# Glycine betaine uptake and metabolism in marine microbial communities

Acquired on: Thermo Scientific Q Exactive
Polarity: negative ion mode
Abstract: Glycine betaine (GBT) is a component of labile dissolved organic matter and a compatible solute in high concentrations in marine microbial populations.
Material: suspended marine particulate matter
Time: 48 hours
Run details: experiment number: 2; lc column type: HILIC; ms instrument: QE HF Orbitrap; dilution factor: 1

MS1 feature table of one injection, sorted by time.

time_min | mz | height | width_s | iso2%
19.92 | 60.958 | 2.2e5 | 5 | -
19.92 | 179.057 | 1.2e5 | 6 | -
19.93 | 60.967 | 3.9e5 | 7 | -
19.95 | 69.008 | 1.4e5 | 18 | -
19.95 | 116.025 | 1.2e5 | 11 | -
19.95 | 150.030 | 1.0e5 | 9 | -
19.96 | 330.872 | 2.9e5 | 6 | -
19.96 | 247.912 | 2.9e5 | 45 | -
19.96 | 297.886 | 1.6e5 | 15 | -
19.96 | 135.056 | 1.1e5 | 10 | -
19.98 | 193.073 | 1.4e5 | 14 | -
19.98 | 249.970 | 1.1e5 | 12 | -
20.00 | 101.035 | 1.7e5 | 10 | -
20.00 | 190.073 | 1.7e5 | 9 | -
20.00 | 127.050 | 1.1e5 | 18 | -
20.01 | 256.911 | 2.7e5 | 9 | -
20.01 | 214.080 | 1.4e5 | 21 | -
20.01 | 128.034 | 1.0e5 | 8 | -
20.03 | 292.906 | 1.1e5 | 10 | -
20.04 | 133.040 | 1.5e5 | 9 | -
20.04 | 138.030 | 1.3e5 | 20 | -
20.04 | 105.935 | 1.2e5 | 12 | -
20.04 | 191.094 | 1.1e5 | 23 | -
20.06 | 172.062 | 1.4e5 | 42 | -
20.06 | 267.909 | 1.3e5 | 16 | -
20.07 | 255.901 | 1.7e5 | 13 | -
20.09 | 61.009 | 2.0e5 | 30 | -
20.11 | 61.027 | 2.8e5 | 21 | -
20.11 | 60.976 | 1.9e5 | 16 | -
20.12 | 173.046 | 1.9e5 | 18 | -
20.12 | 235.905 | 1.8e5 | 12 | -
20.14 | 139.050 | 1.5e5 | 19 | -
20.14 | 150.030 | 1.3e5 | 12 | -
20.15 | 341.869 | 2.5e5 | 6 | -
20.15 | 85.028 | 1.5e5 | 10 | -
20.15 | 133.059 | 1.0e5 | 15 | -
20.17 | 308.883 | 1.6e5 | 28 | -
20.17 | 210.059 | 1.3e5 | 14 | -
20.17 | 196.935 | 9.9e4 | 9 | -
20.18 | 61.027 | 3.3e5 | 11 | -
20.18 | 134.072 | 1.4e5 | 15 | -
20.18 | 185.082 | 1.3e5 | 10 | -
20.20 | 280.898 | 1.6e5 | 48 | -
20.20 | 146.072 | 1.5e5 | 12 | -
20.20 | 309.894 | 9.6e4 | 8 | -
20.22 | 112.998 | 1.5e5 | 8 | -
20.23 | 256.911 | 1.1e5 | 7 | -
20.25 | 165.019 | 1.1e5 | 16 | -
20.26 | 361.865 | 2.2e5 | 36 | -
20.26 | 500.816 | 2.1e5 | 25 | -
20.28 | 414.847 | 1.7e5 | 9 | -
20.28 | 87.019 | 1.5e5 | 46 | -
20.28 | 214.081 | 1.5e5 | 22 | -
20.28 | 378.874 | 1.4e5 | 16 | -
20.30 | 117.018 | 2.0e5 | 52 | -
20.30 | 101.035 | 1.2e5 | 12 | -
20.31 | 60.973 | 1.6e5 | 9 | -
20.33 | 328.880 | 3.6e5 | 50 | -
20.33 | 216.089 | 1.8e5 | 31 | -
20.33 | 123.901 | 1.7e5 | 48 | -
20.33 | 259.920 | 1.5e5 | 16 | -
20.33 | 255.901 | 1.4e5 | 9 | -
20.34 | 61.027 | 3.2e5 | 14 | -
20.36 | 198.078 | 1.9e5 | 23 | -
20.36 | 439.845 | 1.4e5 | 9 | -
20.36 | 107.037 | 1.3e5 | 9 | -
20.37 | 228.089 | 1.2e5 | 20 | -
20.39 | 65.997 | 4.4e5 | 10 | -
20.39 | 69.008 | 2.1e5 | 11 | -
20.39 | 76.987 | 1.9e5 | 8 | -
20.39 | 84.019 | 1.8e5 | 7 | -
20.39 | 67.029 | 1.8e5 | 11 | -
20.39 | 123.019 | 1.7e5 | 41 | -
20.39 | 92.049 | 1.5e5 | 20 | -
20.39 | 138.030 | 1.5e5 | 18 | -
20.39 | 398.871 | 1.4e5 | 13 | -
20.41 | 134.035 | 6.1e5 | 26 | -
20.41 | 66.009 | 5.7e5 | 11 | -
20.41 | 512.824 | 1.3e5 | 6 | -
20.41 | 98.035 | 1.2e5 | 8 | -
20.41 | 174.067 | 1.1e5 | 12 | -
20.42 | 286.923 | 1.4e5 | 41 | -
20.42 | 108.056 | 1.0e5 | 11 | -
20.42 | 158.047 | 9.2e4 | 14 | -
20.44 | 140.046 | 1.9e5 | 10 | -
20.44 | 110.043 | 1.8e5 | 28 | -
20.44 | 76.990 | 1.7e5 | 15 | -
20.44 | 134.072 | 1.4e5 | 9 | -
20.44 | 129.030 | 1.0e5 | 8 | -
20.45 | 133.040 | 1.4e5 | 28 | -
20.47 | 60.957 | 3.2e5 | 13 | -
20.47 | 111.019 | 2.5e5 | 40 | -
20.47 | 202.073 | 2.2e5 | 48 | -
20.47 | 193.073 | 1.7e5 | 18 | -
20.47 | 133.059 | 1.3e5 | 28 | -
20.47 | 191.057 | 1.3e5 | 13 | -
20.47 | 235.905 | 1.1e5 | 10 | -
20.48 | 108.019 | 3.7e5 | 16 | -
20.48 | 125.035 | 3.6e5 | 14 | -
20.48 | 164.046 | 2.1e5 | 15 | -
20.48 | 165.078 | 1.7e5 | 7 | -
20.48 | 210.059 | 1.6e5 | 8 | -
20.48 | 524.831 | 1.4e5 | 6 | -
20.48 | 161.083 | 1.4e5 | 6 | -
20.48 | 308.883 | 1.3e5 | 52 | -
20.50 | 146.072 | 1.8e5 | 23 | -
20.53 | 397.860 | 3.0e5 | 58 | -
20.53 | 190.073 | 1.8e5 | 28 | -
20.53 | 135.055 | 1.0e5 | 6 | -
20.55 | 227.986 | 2.1e5 | 114 | -
20.55 | 352.895 | 1.7e5 | 34 | -
20.55 | 64.000 | 1.5e5 | 6 | -
20.56 | 292.906 | 1.2e5 | 14 | -
20.58 | 389.872 | 2.2e5 | 36 | -
20.58 | 562.797 | 1.4e5 | 8 | -
20.58 | 414.848 | 1.2e5 | 8 | -
20.60 | 386.863 | 1.7e5 | 18 | -
20.60 | 503.825 | 1.6e5 | 11 | -
20.60 | 512.824 | 1.5e5 | 10 | -
20.61 | 291.896 | 4.0e5 | 59 | -
20.61 | 345.888 | 1.5e5 | 10 | -
20.63 | 114.935 | 1.6e5 | 32 | -
20.63 | 228.089 | 1.2e5 | 12 | -
20.63 | 484.838 | 1.1e5 | 9 | -
20.64 | 250.921 | 2.7e5 | 13 | -
20.64 | 612.798 | 2.0e5 | 30 | -
20.64 | 129.055 | 1.4e5 | 21 | -
20.66 | 227.988 | 2.1e5 | 23 | -
20.66 | 213.073 | 1.5e5 | 34 | -
20.67 | 492.828 | 1.4e5 | 28 | -
20.67 | 165.019 | 1.3e5 | 13 | -
20.69 | 137.940 | 1.5e5 | 41 | -
20.69 | 184.968 | 1.4e5 | 16 | -
20.70 | 417.856 | 2.7e5 | 44 | -
20.70 | 60.974 | 2.2e5 | 8 | -
20.70 | 129.091 | 1.4e5 | 18 | -
20.72 | 442.854 | 1.3e5 | 13 | -
20.72 | 157.012 | 9.5e4 | 9 | -
20.74 | 101.035 | 9.1e4 | 11 | -
20.75 | 300.895 | 3.1e5 | 19 | -
20.75 | 61.010 | 1.6e5 | 7 | -
20.75 | 545.810 | 1.4e5 | 10 | -
20.77 | 336.889 | 3.8e5 | 36 | -
20.77 | 173.046 | 3.0e5 | 5 | -
20.77 | 110.043 | 1.5e5 | 12 | -
20.78 | 439.845 | 2.2e5 | 28 | -
20.78 | 495.836 | 1.9e5 | 21 | -
20.80 | 378.874 | 1.1e5 | 4 | -
20.80 | 165.078 | 1.0e5 | 12 | -
20.82 | 344.878 | 4.6e5 | 11 | -
20.82 | 311.892 | 2.7e5 | 33 | -
20.82 | 280.898 | 1.9e5 | 34 | -
20.82 | 462.850 | 1.8e5 | 23 | -
20.82 | 255.901 | 9.5e4 | 6 | -
20.83 | 89.023 | 1.7e5 | 12 | -
20.88 | 76.990 | 1.3e5 | 17 | -
20.88 | 171.138 | 1.1e5 | 12 | -
20.89 | 394.851 | 3.0e5 | 56 | -
20.89 | 500.816 | 2.2e5 | 16 | -
20.89 | 198.078 | 1.9e5 | 8 | -
20.91 | 130.040 | 5.9e5 | 9 | -
20.91 | 157.051 | 5.9e5 | 9 | -
20.91 | 65.997 | 5.8e5 | 13 | -
20.91 | 118.040 | 5.5e5 | 9 | -
20.91 | 125.035 | 4.6e5 | 7 | -
20.91 | 93.008 | 4.2e5 | 8 | -
20.91 | 108.019 | 4.1e5 | 6 | -
20.91 | 138.066 | 3.5e5 | 11 | -
20.91 | 140.046 | 3.3e5 | 5 | -
20.91 | 113.035 | 3.2e5 | 9 | -
20.91 | 76.003 | 3.0e5 | 15 | -
20.91 | 216.089 | 2.8e5 | 22 | -
20.91 | 164.046 | 2.8e5 | 10 | -
20.91 | 190.073 | 2.3e5 | 20 | -
20.91 | 116.024 | 2.3e5 | 7 | -
20.91 | 201.078 | 2.2e5 | 9 | -
20.91 | 120.019 | 2.1e5 | 14 | -
20.91 | 123.019 | 2.1e5 | 8 | -
20.91 | 134.071 | 2.0e5 | 7 | -
20.91 | 150.030 | 2.0e5 | 9 | -
20.91 | 193.073 | 1.8e5 | 6 | -
20.91 | 100.039 | 1.8e5 | 17 | -
20.91 | 96.056 | 1.5e5 | 5 | -
20.91 | 174.067 | 1.3e5 | 14 | -
20.91 | 108.056 | 1.3e5 | 12 | -
20.91 | 205.073 | 1.3e5 | 11 | -
20.91 | 179.057 | 1.2e5 | 6 | -
20.93 | 447.834 | 2.2e5 | 9 | -
20.93 | 512.824 | 1.8e5 | 19 | -
20.94 | 60.967 | 3.3e5 | 6 | -
20.94 | 135.055 | 1.9e5 | 9 | -
20.94 | 378.874 | 1.5e5 | 13 | -
20.94 | 414.848 | 1.3e5 | 10 | -
20.94 | 133.059 | 1.0e5 | 9 | -
20.96 | 356.885 | 4.0e5 | 14 | -
20.96 | 61.010 | 1.7e5 | 9 | -
20.96 | 215.074 | 1.5e5 | 43 | -
20.96 | 286.923 | 1.2e5 | 23 | -
20.97 | 524.831 | 1.0e5 | 13 | -
21.00 | 64.000 | 1.9e5 | 11 | -
21.02 | 337.907 | 2.0e5 | 36 | -
21.02 | 112.998 | 1.5e5 | 30 | -
21.02 | 523.820 | 1.2e5 | 6 | -
21.04 | 467.830 | 1.6e5 | 9 | -
21.08 | 189.078 | 4.3e5 | 18 | -
21.08 | 178.062 | 2.3e5 | 13 | -
21.08 | 146.072 | 2.1e5 | 32 | -
21.08 | 133.059 | 1.3e5 | 16 | -
21.08 | 76.990 | 1.1e5 | 6 | -
21.10 | 61.017 | 6.1e5 | 13 | -
21.10 | 60.967 | 4.5e5 | 6 | -
21.12 | 283.907 | 2.3e5 | 9 | -
21.12 | 406.859 | 2.2e5 | 60 | -
21.12 | 459.841 | 2.0e5 | 41 | -
21.12 | 105.935 | 1.2e5 | 43 | -
21.13 | 353.877 | 3.9e5 | 8 | -
21.13 | 147.067 | 3.6e5 | 7 | -
21.13 | 333.881 | 2.9e5 | 15 | -
21.13 | 161.046 | 2.9e5 | 9 | -
21.13 | 361.866 | 1.6e5 | 15 | -
21.13 | 135.056 | 1.4e5 | 23 | -
21.13 | 89.013 | 1.3e5 | 20 | -
21.13 | 158.047 | 1.1e5 | 9 | -
21.15 | 82.040 | 5.1e5 | 4 | -
21.15 | 166.062 | 3.3e5 | 13 | -
21.15 | 123.019 | 2.3e5 | 11 | -
21.15 | 205.073 | 1.8e5 | 11 | -
21.15 | 108.056 | 1.6e5 | 8 | -
21.15 | 484.838 | 1.5e5 | 17 | -
21.15 | 451.853 | 1.5e5 | 11 | -
21.15 | 79.029 | 1.4e5 | 9 | -
21.16 | 303.903 | 3.4e5 | 29 | -
21.16 | 364.874 | 3.3e5 | 33 | -
21.16 | 89.023 | 1.2e5 | 16 | -
21.18 | 418.867 | 2.1e5 | 17 | -
21.18 | 288.887 | 2.0e5 | 15 | -
21.18 | 247.912 | 1.9e5 | 42 | -
21.18 | 110.043 | 1.7e5 | 11 | -
21.18 | 94.029 | 1.6e5 | 26 | -
21.19 | 492.828 | 1.6e5 | 11 | -
21.19 | 165.019 | 1.5e5 | 5 | -
21.19 | 143.071 | 1.3e5 | 8 | -
21.21 | 120.971 | 3.2e5 | 149 | -
21.21 | 61.010 | 2.0e5 | 14 | -
21.21 | 255.901 | 1.3e5 | 8 | -
21.21 | 138.019 | 1.3e5 | 6 | -
21.23 | 127.050 | 1.8e5 | 10 | -
21.24 | 61.006 | 2.5e5 | 18 | -
21.24 | 386.863 | 1.9e5 | 32 | -
21.24 | 184.062 | 1.3e5 | 12 | -
21.24 | 135.030 | 1.3e5 | 10 | -
21.26 | 95.024 | 5.9e5 | 8 | -
21.26 | 107.024 | 5.2e5 | 8 | -
21.26 | 124.051 | 4.6e5 | 8 | -
21.26 | 352.895 | 2.3e5 | 34 | -
21.26 | 76.987 | 2.0e5 | 6 | -
21.26 | 98.035 | 1.4e5 | 6 | -
21.26 | 193.073 | 1.4e5 | 11 | -
21.27 | 107.037 | 1.5e5 | 15 | -
21.27 | 92.049 | 1.3e5 | 9 | -
21.27 | 174.067 | 1.2e5 | 6 | -
21.27 | 179.057 | 1.2e5 | 10 | -
21.29 | 60.870 | 6.2e5 | 10 | -
21.29 | 171.139 | 1.1e5 | 20 | -
21.29 | 292.906 | 1.0e5 | 8 | -
21.32 | 61.027 | 3.3e5 | 19 | -
21.32 | 409.868 | 2.7e5 | 9 | -
21.32 | 450.842 | 2.0e5 | 57 | -
21.32 | 503.825 | 1.6e5 | 8 | -
21.33 | 210.059 | 1.7e5 | 28 | -
21.35 | 123.901 | 1.9e5 | 12 | -
21.35 | 75.993 | 1.4e5 | 12 | -
21.37 | 462.850 | 1.3e5 | 12 | -
21.37 | 129.055 | 1.1e5 | 7 | -
21.38 | 60.967 | 3.2e5 | 5 | -
21.38 | 85.028 | 1.3e5 | 6 | -
21.38 | 160.062 | 1.1e5 | 7 | -
21.46 | 262.908 | 4.5e5 | 6 | -
21.46 | 140.965 | 3.4e5 | 14 | -
21.46 | 227.986 | 2.4e5 | 7 | -
21.47 | 222.915 | 6.0e5 | 7 | -
21.47 | 180.958 | 5.3e5 | 8 | -
21.47 | 434.844 | 2.5e5 | 6 | -
21.47 | 266.930 | 2.1e5 | 5 | -
21.47 | 196.935 | 2.0e5 | 6 | -
21.49 | 246.930 | 4.9e5 | 7 | -
21.49 | 150.962 | 1.4e5 | 5 | -
21.50 | 164.964 | 5.8e5 | 5 | -
21.50 | 356.905 | 5.7e5 | 4 | -
21.50 | 291.896 | 4.0e5 | 5 | -
21.50 | 190.943 | 3.3e5 | 5 | -
21.50 | 311.892 | 2.5e5 | 5 | -
21.50 | 286.923 | 2.2e5 | 5 | -
21.50 | 418.867 | 2.0e5 | 4 | -
21.50 | 185.976 | 1.7e5 | 5 | -
21.53 | 184.063 | 3.8e5 | 9 | -
21.53 | 228.089 | 2.9e5 | 6 | -
21.53 | 241.084 | 2.8e5 | 6 | -
21.55 | 121.027 | 6.0e5 | 4 | -
21.55 | 185.047 | 6.0e5 | 4 | -
21.55 | 172.062 | 5.9e5 | 5 | -
21.55 | 230.069 | 5.6e5 | 4 | -
21.55 | 144.056 | 5.3e5 | 8 | -
21.55 | 124.039 | 5.1e5 | 4 | -
21.55 | 216.089 | 4.9e5 | 5 | -
21.55 | 165.078 | 4.0e5 | 4 | -
21.55 | 117.045 | 3.6e5 | 4 | -
21.55 | 137.054 | 3.5e5 | 4 | -
21.55 | 146.072 | 3.4e5 | 6 | -
